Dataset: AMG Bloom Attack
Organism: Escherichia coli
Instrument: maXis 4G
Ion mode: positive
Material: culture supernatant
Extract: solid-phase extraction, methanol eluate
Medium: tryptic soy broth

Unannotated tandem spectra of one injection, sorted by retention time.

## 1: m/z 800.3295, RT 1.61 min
(261.1214,10)
(280.0953,100)
(281.0967,8)
(282.0884,7)
(283.1035,12)
(299.0690,8)
(317.0809,21)
(335.0896,50)
(336.0963,6)
(345.0752,5)
(363.0845,25)
(410.1531,34)
(410.6557,21)
(559.1887,5)

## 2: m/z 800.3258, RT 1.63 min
(136.0728,6)
(261.1199,6)
(280.0955,100)
(281.0981,9)
(283.1036,12)
(299.0705,7)
(317.0790,22)
(335.0895,57)
(336.0923,7)
(345.0763,8)
(363.0860,29)
(410.1534,45)
(410.6548,23)
(411.1548,8)

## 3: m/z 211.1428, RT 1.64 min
(93.0592,9)
(114.0896,6)
(125.9854,6)
(138.1210,8)
(147.0423,10)
(153.0709,6)
(154.0730,11)
(155.1476,7)
(156.0618,6)
(183.0982,7)
(183.1409,7)
(193.1475,7)
(201.0271,6)
(211.1409,100)

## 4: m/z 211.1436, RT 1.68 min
(84.0838,14)
(86.0999,11)
(98.0617,8)
(112.0472,11)
(114.0897,9)
(126.1286,10)
(126.9305,10)
(133.0029,10)
(138.1284,20)
(154.0692,13)
(162.0729,8)
(183.1553,10)
(197.1256,12)
(211.1403,100)

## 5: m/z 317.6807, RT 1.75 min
(84.0427,19)
(84.0812,22)
(91.0523,13)
(129.1021,36)
(130.0511,11)
(136.0741,100)
(147.0753,15)
(199.1136,22)
(227.1044,23)
(244.1260,53)
(244.1631,21)
(256.1610,17)
(286.1663,34)
(292.1647,25)

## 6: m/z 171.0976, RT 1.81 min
(83.0602,4)
(99.0434,8)
(101.0702,9)
(128.0811,5)
(130.0076,6)
(130.9664,6)
(142.0521,6)
(143.1199,7)
(158.0671,10)
(165.9975,9)
(171.0994,100)

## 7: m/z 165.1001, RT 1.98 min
(82.0529,10)
(84.9584,7)
(100.0254,10)
(110.0615,9)
(120.0792,13)
(121.0815,12)
(122.0844,16)
(123.0645,10)
(123.0874,30)
(124.0930,10)
(136.1035,15)
(163.0059,8)
(165.1012,100)

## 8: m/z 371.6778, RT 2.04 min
(86.0943,35)
(120.0791,9)
(129.1003,26)
(136.0735,100)
(157.1062,13)
(185.1292,56)
(186.1336,11)
(237.0976,10)
(239.0976,10)
(253.1368,13)
(275.1486,9)
(317.0260,11)
(320.1729,17)
(329.0203,18)

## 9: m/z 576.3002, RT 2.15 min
(110.0697,30)
(155.0914,25)
(217.1173,36)
(235.1185,20)
(245.1277,11)
(266.1232,30)
(314.1699,100)
(315.1712,17)
(363.1772,18)
(419.7188,29)
(420.2208,15)
(428.2125,11)
(468.2460,11)
(576.2985,35)

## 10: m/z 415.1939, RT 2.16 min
(76.0392,5)
(84.0804,4)
(91.0537,8)
(119.0464,7)
(136.0747,100)
(137.0785,14)
(185.0898,5)
(227.1115,21)
(239.1023,11)
(244.1360,10)
(354.6766,5)
(355.1757,5)
(379.2092,6)
(407.2023,12)

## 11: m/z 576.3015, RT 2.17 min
(110.0703,30)
(155.0922,20)
(217.1187,40)
(235.1180,19)
(249.0970,11)
(266.1248,27)
(314.1714,100)
(315.1722,16)
(363.1771,17)
(419.7199,33)
(420.2204,15)
(468.2448,14)
(573.3171,11)
(576.3013,41)

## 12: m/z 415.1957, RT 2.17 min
(86.0952,7)
(91.0533,13)
(110.0706,6)
(115.0862,4)
(119.0467,9)
(129.1014,6)
(136.0748,100)
(137.0788,6)
(227.1143,26)
(239.1040,9)
(244.1377,9)
(282.1472,7)
(379.2048,5)
(407.2095,9)

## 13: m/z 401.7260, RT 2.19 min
(84.0800,46)
(129.1010,17)
(130.0485,17)
(136.0746,29)
(147.0752,35)
(181.1320,11)
(227.1023,13)
(233.1274,8)
(244.1282,100)
(245.1316,12)
(261.1210,7)
(281.1968,9)
(299.2068,24)
(396.2603,12)

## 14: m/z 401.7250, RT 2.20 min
(84.0799,47)
(129.1013,21)
(130.0477,15)
(136.0733,24)
(147.0754,36)
(181.1324,10)
(227.1007,18)
(233.1282,9)
(244.1276,100)
(245.1296,11)
(261.1208,10)
(281.1946,10)
(299.2071,23)
(396.2580,12)

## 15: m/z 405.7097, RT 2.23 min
(84.0795,8)
(91.0530,16)
(119.0476,13)
(120.0793,9)
(129.1003,20)
(130.0498,7)
(136.0745,100)
(137.0769,9)
(147.0430,14)
(147.0755,14)
(181.0962,10)
(239.1498,6)
(244.1274,34)
(391.1973,6)

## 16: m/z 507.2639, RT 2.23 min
(84.0788,18)
(110.0701,90)
(129.1012,25)
(181.0960,14)
(217.1191,11)
(244.1642,39)
(266.1568,13)
(269.1064,14)
(314.1652,10)
(380.1749,15)
(422.2139,10)
(485.2371,18)
(485.7408,13)
(507.2636,100)

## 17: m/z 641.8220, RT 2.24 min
(110.0705,16)
(166.0601,15)
(217.1168,47)
(235.1173,19)
(252.0789,12)
(266.1227,12)
(269.1062,42)
(314.1701,100)
(315.1736,15)
(363.1764,16)
(397.1624,21)
(485.2388,17)
(533.7635,10)
(641.8206,50)

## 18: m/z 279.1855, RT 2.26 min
(84.0432,19)
(84.0787,66)
(86.0944,52)
(110.0692,12)
(116.0693,100)
(129.1010,92)
(130.0465,9)
(136.0752,9)
(167.0812,10)
(181.0944,10)
(183.1466,19)
(212.1407,9)
(230.1457,30)
(260.1983,12)

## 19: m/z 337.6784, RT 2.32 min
(84.0440,8)
(130.0489,17)
(136.0745,11)
(143.1165,74)
(147.0749,21)
(171.1122,14)
(227.1019,12)
(233.1276,20)
(244.1281,100)
(245.1318,8)
(261.1228,15)
(268.1638,4)

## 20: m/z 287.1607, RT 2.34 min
(112.0860,13)
(113.0707,4)
(116.0697,100)
(117.0722,5)
(120.0801,12)
(127.0858,12)
(142.0965,34)
(155.0810,7)
(157.1069,4)
(169.1073,12)
(186.1346,20)
(197.1030,7)
(214.1290,72)
(215.1320,6)

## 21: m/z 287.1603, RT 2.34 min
(112.0865,16)
(113.0702,7)
(116.0696,100)
(117.0729,5)
(120.0787,14)
(127.0854,15)
(142.0967,32)
(155.0811,7)
(157.1073,6)
(169.1079,16)
(186.1343,22)
(197.1021,7)
(214.1293,74)
(215.1314,6)

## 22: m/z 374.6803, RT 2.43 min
(84.0419,10)
(84.0782,13)
(102.0518,11)
(104.0492,12)
(120.0771,11)
(147.1088,17)
(167.0766,68)
(185.0876,35)
(217.1286,19)
(233.0899,40)
(244.1599,100)
(245.1250,11)
(245.1426,10)
(245.1598,11)

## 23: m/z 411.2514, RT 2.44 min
(83.0578,10)
(110.0674,6)
(139.1181,27)
(141.1342,6)
(153.0976,27)
(167.1134,16)
(169.1287,21)
(181.0923,6)
(195.1087,33)
(197.1235,30)
(215.1334,100)
(216.1370,9)
(298.1694,55)
(411.2506,21)

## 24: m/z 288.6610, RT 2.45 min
(83.0543,5)
(86.0905,20)
(95.0544,4)
(110.0637,100)
(116.0630,72)
(138.0565,4)
(178.1217,24)
(223.1414,34)
(251.1344,40)
(252.1376,5)

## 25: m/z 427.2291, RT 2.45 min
(86.0900,10)
(127.0773,8)
(128.0980,24)
(139.1139,30)
(155.0697,11)
(167.1069,17)
(185.1168,12)
(195.1002,84)
(213.1107,23)
(215.1250,100)
(272.1445,33)
(314.1518,12)
(409.2189,9)
(427.2319,10)

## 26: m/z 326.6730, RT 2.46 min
(84.0356,6)
(86.0874,34)
(130.0363,15)
(147.0611,24)
(169.1163,24)
(185.1463,41)
(191.1276,5)
(197.1091,15)
(213.1383,19)
(227.0797,15)
(244.1048,100)
(245.1074,8)
(310.1819,14)

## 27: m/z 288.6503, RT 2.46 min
(86.0872,23)
(110.0596,100)
(111.0630,5)
(116.0584,69)
(178.1155,23)
(223.1329,41)
(251.1254,44)
(252.1283,5)

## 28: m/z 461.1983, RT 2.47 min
(110.0594,9)
(157.0815,11)
(205.0798,15)
(223.1334,5)
(229.1319,100)
(230.1344,11)
(233.0719,5)
(251.1248,10)

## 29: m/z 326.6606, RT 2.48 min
(84.0319,7)
(86.0843,43)
(128.0885,13)
(130.0310,16)
(147.0555,27)
(169.1094,26)
(185.1394,43)
(186.1410,5)
(197.1021,17)
(213.1307,21)
(227.0719,14)
(244.0956,100)
(245.0976,11)
(310.1699,20)

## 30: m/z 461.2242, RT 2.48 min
(86.0836,6)
(110.0551,33)
(157.0743,11)
(178.1088,11)
(183.1237,5)
(205.0726,13)
(223.1240,13)
(229.1228,100)
(230.1239,8)
(233.0626,5)
(251.1158,27)
(461.2234,9)

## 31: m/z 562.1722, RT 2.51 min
(104.0299,14)
(130.0577,9)
(175.0711,7)
(185.0526,9)
(203.0577,7)
(229.1056,100)
(230.1090,12)
(316.0651,11)
(360.1187,12)

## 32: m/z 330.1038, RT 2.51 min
(84.0257,15)
(86.0774,11)
(116.0439,14)
(120.0544,33)
(128.0785,35)
(141.0714,11)
(143.0873,34)
(148.0295,23)
(169.0621,14)
(171.0768,28)
(217.0850,57)
(227.0518,12)
(245.0627,100)
(268.1079,33)

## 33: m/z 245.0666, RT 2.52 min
(98.0351,5)
(120.0501,47)
(121.0520,3)
(125.0400,4)
(131.0161,4)
(137.0347,2)
(148.0359,3)
(153.0262,6)
(154.0349,57)
(155.0390,3)
(172.0702,7)
(217.0790,17)
(245.0664,100)

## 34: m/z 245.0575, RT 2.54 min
(98.0306,3)
(103.0248,2)
(120.0452,30)
(121.0485,4)
(131.0100,2)
(137.0312,2)
(148.0310,2)
(153.0208,5)
(154.0281,38)
(155.0313,2)
(172.0611,6)
(197.0714,2)
(217.0705,13)
(245.0577,100)

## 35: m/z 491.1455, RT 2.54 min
(120.0454,4)
(136.0357,22)
(229.0885,100)
(230.0916,11)
(235.0757,10)
(245.0578,18)
(263.0629,6)

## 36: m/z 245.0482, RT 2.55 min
(86.0692,4)
(98.0279,4)
(120.0402,62)
(121.0366,3)
(125.0326,4)
(131.0013,5)
(137.0274,3)
(148.0283,4)
(153.0145,9)
(154.0225,60)
(172.0547,10)
(201.9853,3)
(217.0603,21)
(245.0479,100)

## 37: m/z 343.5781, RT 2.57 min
(112.0451,24)
(120.0371,14)
(127.0389,20)
(142.0453,42)
(155.0229,11)
(156.0377,16)
(157.0515,11)
(169.0462,33)
(186.0662,19)
(197.0292,12)
(214.0510,50)
(229.0715,100)
(230.0739,13)
(311.0697,12)

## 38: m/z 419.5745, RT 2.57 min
(120.0365,9)
(127.0399,11)
(155.0250,26)
(183.0821,17)
(213.0094,11)
(217.0562,18)
(230.0295,100)
(231.0312,12)
(245.0399,12)
(252.0422,12)
(337.1005,39)
(338.1036,8)
(365.0848,26)
(399.0585,13)

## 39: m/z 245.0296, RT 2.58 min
(98.0198,9)
(120.0317,39)
(121.0342,3)
(153.0030,3)
(154.0114,23)
(172.0426,3)
(217.0464,9)
(245.0300,100)

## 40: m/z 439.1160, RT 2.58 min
(86.0612,39)
(98.0190,5)
(116.0229,21)
(183.0754,57)
(184.0789,5)
(211.0589,100)
(212.0613,12)
(229.0623,37)
(296.1151,4)
(324.0984,63)
(325.0992,9)
(326.0772,32)
(327.0772,5)
(439.1157,63)

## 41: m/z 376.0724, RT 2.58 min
(86.0610,5)
(120.0319,28)
(217.0465,20)
(229.0624,100)
(230.0648,8)
(245.0301,18)
(376.0714,25)

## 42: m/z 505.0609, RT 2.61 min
(86.0550,10)
(136.0105,23)
(226.0106,6)
(229.0446,100)
(230.0035,25)
(230.0473,12)
(249.0403,11)

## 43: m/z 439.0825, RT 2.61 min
(86.0547,41)
(98.0131,7)
(116.0144,27)
(120.0229,8)
(127.0240,9)
(155.0071,15)
(183.0607,58)
(211.0425,100)
(212.0457,11)
(229.0445,47)
(324.0728,53)
(325.0742,10)
(326.0515,38)
(439.0801,68)

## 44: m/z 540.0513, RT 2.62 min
(86.0549,20)
(141.0343,9)
(155.0438,10)
(183.0248,9)
(183.0609,15)
(200.0433,61)
(211.0428,9)
(215.0361,100)
(216.0385,11)
(228.0245,15)
(308.0475,7)
(316.0349,7)
(409.0472,7)
(537.0438,6)

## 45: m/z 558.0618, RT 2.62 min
(263.0124,31)
(264.0160,5)
(360.0189,100)
(361.0213,21)

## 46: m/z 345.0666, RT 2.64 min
(86.0573,22)
(110.0213,100)
(111.0224,5)
(116.0185,25)
(138.0029,5)
(165.9865,7)
(178.0537,29)
(183.0680,5)
(223.0553,53)
(224.0574,6)
(229.0521,53)
(230.0547,6)
(251.0372,69)
(252.0399,9)

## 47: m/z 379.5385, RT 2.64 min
(84.0057,22)
(102.0084,49)
(118.0321,98)
(120.0259,42)
(143.0531,66)
(171.0364,48)
(199.0184,26)
(217.0362,100)
(227.0006,69)
(229.0165,31)
(245.0182,77)
(268.0462,50)
(326.0255,18)
(344.0278,74)

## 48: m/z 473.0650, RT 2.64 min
(120.0261,6)
(217.0356,16)
(229.0518,100)
(230.0545,11)
(245.0188,11)
(376.0556,6)
(473.0648,5)

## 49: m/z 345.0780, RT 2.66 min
(83.0248,5)
(86.0603,27)
(110.0248,100)
(111.0275,6)
(116.0211,30)
(138.0079,7)
(165.9895,9)
(178.0594,26)
(183.0714,5)
(217.0594,6)
(223.0628,44)
(229.0599,58)
(251.0458,86)
(252.0498,8)

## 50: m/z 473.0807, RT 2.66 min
(86.0602,5)
(120.0303,8)
(217.0438,14)
(229.0593,100)
(230.0626,10)
(245.0267,13)
(376.0673,8)
(473.0800,5)

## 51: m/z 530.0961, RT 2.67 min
(120.0343,8)
(127.0372,22)
(155.0216,28)
(229.0672,100)
(230.0696,16)
(274.0506,5)
(302.0350,15)
(376.0799,10)
(399.0513,6)
(530.0959,15)

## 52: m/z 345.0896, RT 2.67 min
(86.0625,31)
(93.0082,6)
(110.0289,100)
(116.0262,27)
(130.0133,7)
(138.0102,10)
(178.0655,36)
(223.0688,35)
(227.0840,14)
(229.0681,57)
(234.0317,9)
(251.0536,67)
(261.0338,6)
(263.0418,7)

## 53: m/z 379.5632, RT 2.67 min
(86.0596,27)
(102.0166,52)
(118.0409,100)
(120.0349,77)
(143.0611,57)
(171.0459,55)
(199.0284,27)
(217.0472,79)
(227.0179,55)
(229.0292,25)
(229.0670,44)
(245.0332,52)
(268.0618,32)
(344.0483,69)

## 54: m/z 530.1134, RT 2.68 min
(120.0379,7)
(127.0414,24)
(155.0268,23)
(229.0744,100)
(230.0765,11)
(302.0440,9)
(376.0926,7)
(530.1139,11)

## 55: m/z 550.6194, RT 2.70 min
(127.0458,5)
(136.0321,28)
(155.0316,16)
(183.0908,8)
(213.0200,10)
(217.0646,14)
(230.0406,100)
(231.0434,11)
(235.0691,16)
(245.0502,9)
(263.0560,9)
(337.1163,15)
(365.1030,21)
(366.1057,5)

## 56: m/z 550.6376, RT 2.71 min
(127.0502,8)
(136.0363,33)
(155.0370,22)
(183.0971,11)
(213.0267,9)
(217.0718,16)
(230.0479,100)
(231.0501,9)
(235.0775,18)
(245.0585,11)
(252.0633,6)
(263.0650,10)
(337.1278,14)
(365.1152,21)

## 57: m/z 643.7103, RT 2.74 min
(86.0769,19)
(120.0529,27)
(178.0954,26)
(199.0634,16)
(204.0315,22)
(216.0770,19)
(217.0842,17)
(227.0523,27)
(244.0746,22)
(245.0662,15)
(342.1069,16)
(344.1062,100)
(455.1682,14)
(583.1965,39)

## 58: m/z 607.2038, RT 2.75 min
(86.0778,9)
(136.0454,22)
(155.0471,18)
(183.1096,11)
(185.1247,15)
(213.0419,10)
(213.1124,11)
(217.0853,12)
(230.0634,100)
(231.0668,9)
(245.0749,8)
(337.1498,6)
(365.1388,9)
(594.1970,7)

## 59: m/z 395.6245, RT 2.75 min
(86.0759,38)
(116.0470,58)
(120.0528,100)
(130.0390,61)
(136.0433,40)
(145.0453,45)
(158.0260,28)
(168.0365,25)
(183.0509,26)
(217.0501,45)
(217.0870,51)
(229.0499,40)
(261.0645,37)
(348.0938,26)

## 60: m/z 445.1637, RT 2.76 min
(120.0585,13)
(127.0621,14)
(136.0500,100)
(155.0519,18)
(217.0930,26)
(229.1123,47)
(235.0998,46)
(236.1032,8)
(245.0837,18)
(263.0889,13)
(286.1245,8)
(383.1593,45)
(384.1632,10)
(399.1296,22)

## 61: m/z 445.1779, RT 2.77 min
(120.0620,11)
(127.0667,11)
(136.0544,100)
(155.0572,17)
(217.1003,22)
(229.1199,58)
(235.1082,48)
(236.1111,9)
(245.0907,22)
(263.0988,17)
(286.1325,13)
(383.1713,54)
(384.1738,14)
(399.1423,27)

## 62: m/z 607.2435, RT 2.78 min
(86.0830,12)
(120.0620,11)
(136.0535,33)
(155.0585,21)
(183.1215,21)
(185.1373,19)
(213.0539,13)
(213.1286,11)
(217.0996,19)
(230.0786,100)
(231.0828,9)
(259.1146,14)
(287.1084,13)
(337.1711,13)

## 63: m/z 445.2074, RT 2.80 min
(120.0690,10)
(127.0744,9)
(136.0632,100)
(137.0662,12)
(155.0679,17)
(217.1148,28)
(229.1346,71)
(235.1234,61)
(245.1072,24)
(263.1163,17)
(286.1505,16)
(383.1953,64)
(384.2002,13)
(399.1695,31)

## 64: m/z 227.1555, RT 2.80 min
(84.0573,3)
(86.0882,55)
(87.0912,2)
(97.0534,3)
(114.0799,22)
(154.1403,18)
(155.1509,6)
(170.0374,3)
(182.1397,30)
(199.1623,30)
(200.1692,2)
(227.1559,100)

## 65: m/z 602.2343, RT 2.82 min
(116.0636,44)
(120.0731,33)
(160.0427,31)
(167.0717,23)
(217.1209,75)
(229.1408,20)
(230.1017,20)
(245.1169,53)
(263.1249,18)
(340.1141,59)
(360.1734,100)
(361.1796,19)
(459.1825,31)
(487.1732,22)

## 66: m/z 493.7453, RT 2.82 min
(116.0631,100)
(120.0730,22)
(127.0795,11)
(136.0688,68)
(155.0727,25)
(217.1232,19)
(229.1484,15)
(235.1299,18)
(245.1162,18)
(263.1256,15)
(337.2044,27)
(365.2046,20)
(399.1905,16)
(480.2560,11)

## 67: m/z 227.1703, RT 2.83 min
(86.0937,69)
(98.0910,4)
(114.0884,8)
(127.0830,3)
(154.1579,9)
(155.1620,5)
(170.0995,3)
(181.0958,6)
(182.1526,14)
(199.1787,8)
(227.1703,100)

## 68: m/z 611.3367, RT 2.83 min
(120.0773,27)
(169.1291,22)
(171.1454,25)
(174.0622,100)
(197.1242,26)
(199.1395,43)
(217.1285,19)
(227.0971,21)
(245.1094,81)
(259.1504,29)
(287.1448,52)
(342.1731,21)
(344.1749,57)
(583.3145,30)

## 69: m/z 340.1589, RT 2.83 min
(107.0468,13)
(137.0643,4)
(168.0483,18)
(206.1268,3)
(212.1117,5)
(219.0955,6)
(233.1098,12)
(234.1186,84)
(235.1225,10)
(340.1592,100)

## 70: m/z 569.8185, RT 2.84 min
(86.0952,42)
(120.0785,60)
(171.1462,38)
(185.1608,28)
(195.1081,33)
(199.1037,27)
(217.1273,35)
(227.0967,39)
(229.1509,50)
(244.1195,29)
(245.1087,100)
(342.1776,23)
(358.1966,43)
(360.1877,29)

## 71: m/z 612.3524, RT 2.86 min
(86.0950,7)
(120.0797,7)
(171.1479,15)
(174.0645,72)
(199.1427,29)
(227.1035,10)
(230.1123,16)
(245.1133,26)
(259.1535,45)
(287.1487,100)
(288.1523,16)
(298.2116,8)
(344.1798,33)
(583.3231,14)

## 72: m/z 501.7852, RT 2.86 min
(86.0947,42)
(120.0795,15)
(127.0858,12)
(136.0745,50)
(155.0808,26)
(185.1632,39)
(213.1587,45)
(217.1315,25)
(229.1534,100)
(245.1264,21)
(286.1739,18)
(383.2274,49)
(384.2313,11)
(399.2011,18)

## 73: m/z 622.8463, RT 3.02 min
(183.1473,14)
(195.1097,11)
(215.1370,100)
(216.1421,14)
(229.1538,44)
(235.1075,13)
(245.1152,15)
(245.9357,18)
(344.1786,14)
(365.2146,49)
(366.2179,10)
(393.2162,14)
(539.9966,12)
(615.2694,14)

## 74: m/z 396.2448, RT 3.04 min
(154.1217,15)
(168.0805,12)
(183.0880,16)
(185.1078,35)
(195.0868,11)
(212.1176,100)
(213.1204,19)
(223.0885,12)
(223.1444,15)
(229.1547,72)
(279.1391,14)
(325.2012,26)
(353.1971,36)
(354.1992,11)

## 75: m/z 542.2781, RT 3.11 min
(116.0685,46)
(136.0760,52)
(148.1100,28)
(183.1464,67)
(213.0847,36)
(214.0914,31)
(215.1391,51)
(223.1429,62)
(229.1596,100)
(237.1273,48)
(245.1262,40)
(251.1398,48)
(279.1369,32)
(284.1434,48)

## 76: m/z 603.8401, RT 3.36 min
(120.0793,23)
(136.0751,32)
(154.1218,46)
(155.0807,17)
(182.1136,17)
(217.1294,16)
(227.1029,34)
(230.1136,94)
(281.1849,27)
(344.1795,100)
(345.1870,20)
(365.2168,28)
(583.3247,71)
(584.3277,25)

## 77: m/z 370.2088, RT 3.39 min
(86.0965,11)
(160.0490,11)
(178.0603,65)
(183.1476,17)
(188.0443,14)
(206.0532,42)
(211.1422,7)
(229.1535,63)
(230.1630,7)
(242.1356,6)
(273.1339,100)
(274.1366,13)
(301.1271,78)
(302.1310,17)

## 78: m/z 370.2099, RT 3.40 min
(86.0959,17)
(160.0484,10)
(178.0591,45)
(179.0636,6)
(183.1490,12)
(188.0445,6)
(206.0550,33)
(211.1403,9)
(229.1542,71)
(230.1560,11)
(273.1328,100)
(274.1370,15)
(301.1278,76)
(302.1301,13)

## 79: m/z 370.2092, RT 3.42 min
(86.0967,29)
(160.0502,13)
(178.0617,49)
(206.0302,12)
(206.0577,23)
(229.1614,19)
(230.1583,13)
(273.1346,100)
(274.1324,12)
(295.7960,11)
(301.1267,26)
(302.1286,14)
(305.0320,13)
(368.1758,12)

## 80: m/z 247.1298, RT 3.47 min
(107.0508,54)
(110.0693,49)
(140.9913,38)
(142.0157,76)
(154.0730,73)
(156.9767,89)
(165.0741,35)
(177.0228,51)
(217.0698,84)
(224.0541,68)
(225.1354,68)
(230.0966,62)
(243.0964,100)

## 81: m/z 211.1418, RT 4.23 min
(86.0812,6)
(86.0931,11)
(98.0583,13)
(111.9856,5)
(138.1275,7)
(150.0458,7)
(154.0717,9)
(158.9158,8)
(162.0726,7)
(183.1196,7)
(183.1494,6)
(185.1649,5)
(187.0759,11)
(211.1396,100)

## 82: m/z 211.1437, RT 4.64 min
(80.0559,25)
(84.9578,29)
(86.0948,100)
(98.0601,41)
(114.0887,48)
(139.1198,37)
(154.0633,30)
(155.1447,33)
(165.9827,24)
(167.9602,16)
(183.1465,63)
(192.9691,46)
(194.1190,39)
(200.9520,19)

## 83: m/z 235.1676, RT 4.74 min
(105.0682,9)
(120.0798,11)
(132.9688,14)
(151.1169,11)
(169.9514,11)
(177.0674,9)
(178.0706,9)
(179.1071,43)
(194.9991,11)
(199.1035,10)
(202.1221,11)
(216.0849,11)
(229.0135,9)
(235.1709,100)

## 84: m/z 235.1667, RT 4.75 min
(110.0658,8)
(123.0804,5)
(150.9693,4)
(170.9422,7)
(176.9739,4)
(179.1014,10)
(188.0835,5)
(191.0661,5)
(208.0088,5)
(210.9555,11)
(230.9271,4)
(235.1654,100)

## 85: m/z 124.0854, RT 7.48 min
(91.0002,6)
(95.0421,4)
(124.0853,100)

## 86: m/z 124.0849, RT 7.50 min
(79.0530,4)
(116.9700,3)
(124.0856,100)

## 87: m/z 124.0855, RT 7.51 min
(83.0523,3)
(106.0725,3)
(115.9589,4)
(124.0859,100)

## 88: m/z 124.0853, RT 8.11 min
(79.0519,1)
(83.0587,5)
(97.0790,2)
(116.9750,1)
(124.0860,100)

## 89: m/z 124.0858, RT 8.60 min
(83.0545,2)
(96.0839,3)
(102.9429,2)
(124.0845,100)

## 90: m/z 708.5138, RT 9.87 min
(251.0471,7)
(327.0779,16)
(383.1425,9)
(439.2046,21)
(440.2101,5)
(495.2664,36)
(496.2710,9)
(551.3301,8)
(607.3931,29)
(608.3939,9)
(663.4570,100)
(664.4599,39)
(665.4611,8)
(708.5146,6)

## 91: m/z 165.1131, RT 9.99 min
(81.0458,10)
(83.0599,7)
(96.0434,17)
(118.9692,8)
(120.0797,10)
(124.0861,54)
(125.0869,10)
(141.0632,8)
(148.0895,20)
(165.1106,100)
